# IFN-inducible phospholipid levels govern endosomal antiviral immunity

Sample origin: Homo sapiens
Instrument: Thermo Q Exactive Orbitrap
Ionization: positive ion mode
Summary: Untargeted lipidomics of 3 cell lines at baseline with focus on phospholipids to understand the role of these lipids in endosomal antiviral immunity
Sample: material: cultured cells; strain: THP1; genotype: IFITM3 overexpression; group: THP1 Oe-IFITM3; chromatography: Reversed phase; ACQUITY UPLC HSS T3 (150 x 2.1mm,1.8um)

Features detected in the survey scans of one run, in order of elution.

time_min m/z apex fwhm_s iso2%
9.50 175.8913 4.6e4 4 -
9.50 713.5285 3.4e4 9 -
9.50 847.4768 3.4e4 11 -
9.50 515.0076 3.0e4 14 -
9.50 1443.0815 2.8e4 3 -
9.50 202.1801 1.9e4 14 -
9.51 714.5420 2.7e5 11 -
9.51 794.5675 1.9e5 12 -
9.51 1255.7877 1.8e5 4 30
9.51 703.5097 1.5e5 7 -
9.51 646.4803 1.2e5 5 -
9.51 744.4935 9.9e4 5 -
9.51 736.4887 7.9e4 10 -
9.51 1277.7703 6.2e4 5 -
9.51 425.3621 5.8e4 10 -
9.51 672.5409 5.3e4 13 -
9.51 774.5653 4.6e4 10 -
9.51 823.4807 3.4e4 4 -
9.51 676.4935 3.2e4 8 -
9.51 528.4992 3.1e4 4 -
9.53 786.5018 2.0e5 5 -
9.53 746.5104 1.2e5 6 -
9.53 798.5644 7.5e4 5 -
9.53 786.5630 7.4e4 5 -
9.53 877.6140 5.2e4 5 -
9.53 260.1534 3.8e4 73 -
9.53 562.9292 2.8e4 39 -
9.53 828.6192 5.8e4 10 -
9.53 617.5867 3.5e4 4 -
9.53 351.0014 3.3e4 41 -
9.55 1438.0803 2.0e5 5 36
9.55 1435.1214 1.2e5 5 44
9.55 816.5714 7.1e4 28 -
9.55 763.5048 4.3e4 5 -
9.55 718.4767 3.0e4 3 -
9.55 433.3310 2.2e4 3 -
9.56 744.0451 1.1e5 7 -
9.56 633.5807 1.1e5 7 -
9.56 732.6401 1.0e5 8 -
9.56 830.5201 1.0e5 8 -
